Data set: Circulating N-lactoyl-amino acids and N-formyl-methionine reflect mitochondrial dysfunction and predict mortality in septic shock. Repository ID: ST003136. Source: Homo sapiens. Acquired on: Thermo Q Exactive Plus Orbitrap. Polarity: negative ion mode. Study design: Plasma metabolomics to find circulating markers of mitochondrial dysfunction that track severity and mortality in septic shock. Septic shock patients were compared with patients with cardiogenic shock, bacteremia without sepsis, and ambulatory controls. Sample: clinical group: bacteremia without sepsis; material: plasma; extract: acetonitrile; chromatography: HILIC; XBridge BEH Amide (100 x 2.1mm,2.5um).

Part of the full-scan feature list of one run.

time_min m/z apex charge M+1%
5.90 801.086 6.4e5 - -
5.90 577.059 4.7e5 - -
5.90 619.020 3.0e5 - -
5.90 751.481 2.8e5 - -
5.90 362.982 2.4e5 - -
5.92 331.050 1.0e6 - -
5.92 210.050 6.4e5 - -
5.92 121.029 2.0e5 - -
5.92 101.011 1.9e5 - -
5.92 109.986 1.2e5 - -
5.94 318.068 5.3e5 - -
5.94 258.047 3.0e5 - -
5.94 633.063 2.0e5 - -
5.94 124.998 1.8e5 - -
5.94 140.983 1.7e5 - -
5.96 340.050 3.1e5 - -
5.97 517.060 9.5e5 - -
5.97 268.042 5.6e5 - -
5.97 223.035 4.3e5 - -
5.97 599.064 4.3e5 - -
5.97 350.045 4.1e5 - -
5.97 432.047 3.6e5 - -
5.97 188.045 3.5e5 - -
5.97 211.030 3.2e5 - -
5.97 681.066 2.7e5 - -
5.97 920.549 1.7e5 - -
5.99 377.055 3.4e5 - -
5.99 173.068 2.3e5 - -
6.01 155.033 4.0e5 - -
6.01 295.052 3.8e5 - -
6.01 113.993 3.3e5 - -
6.01 459.058 2.3e5 - -
6.01 114.020 2.2e5 - -
6.01 113.036 1.9e5 - -
6.01 115.076 1.4e5 - -
6.03 774.941 2.1e5 - -
6.03 833.485 2.0e5 - -
6.05 193.035 8.1e5 - -
6.05 275.038 5.8e5 - -
6.05 292.011 2.2e5 - -
6.07 140.991 6.3e5 - -
6.07 669.979 1.6e5 - -
6.09 146.046 6.8e5 - -
6.09 168.078 4.5e5 - -
6.09 250.081 3.4e5 - -
6.09 565.969 2.5e5 - -
6.09 639.956 2.2e5 - -
6.11 174.088 1.1e6 - -
6.11 131.083 8.1e5 - -
6.11 338.094 5.6e5 - -
6.11 228.049 2.1e5 - -
6.11 140.009 2.1e5 - -
6.11 204.970 1.8e5 - -
6.13 81.991 3.9e5 - -
6.13 97.027 3.4e5 - -
6.13 223.133 2.9e5 - -
6.13 927.969 2.6e5 - -
6.13 118.041 1.3e5 - -
6.15 140.959 9.5e5 - -
6.15 141.029 8.7e5 - -
6.15 411.991 6.5e5 - -
6.15 803.961 5.0e5 2 66
6.15 594.989 4.8e5 - -
6.15 592.028 3.3e5 - -
6.15 756.040 2.4e5 - -
6.15 423.112 2.3e5 - -
6.15 70.451 1.3e5 - -
6.17 142.996 1.1e6 - -
6.17 668.977 1.1e6 - -
6.17 680.957 9.6e5 1 16
6.17 961.047 9.5e5 - -
6.17 696.989 9.1e5 - -
6.17 140.109 4.5e5 - -
6.17 635.991 4.1e5 - -
6.17 874.486 3.9e5 - -
6.17 688.973 3.9e5 - -
6.17 575.495 3.7e5 - -
6.17 553.012 3.6e5 - -
6.17 598.954 3.3e5 - -
6.17 955.986 3.0e5 - -
6.17 511.026 2.8e5 - -
6.17 504.972 2.6e5 - -
6.17 587.476 2.5e5 - -
6.17 331.000 1.9e5 - -
6.17 718.046 1.5e5 - -
6.18 223.031 1.1e6 - -
6.18 779.999 9.9e5 - -
6.18 844.964 9.9e5 1 34
6.18 140.999 9.5e5 - -
6.18 223.011 9.0e5 - -
6.18 140.993 8.1e5 - -
6.18 686.017 5.1e5 - -
6.18 223.005 4.2e5 - -
6.18 141.043 4.0e5 - -
6.18 751.481 3.9e5 - -
6.18 386.993 3.8e5 - -
6.18 884.955 2.8e5 - -
6.18 897.508 2.8e5 - -
6.18 272.012 2.0e5 - -
6.20 750.980 9.3e5 - -
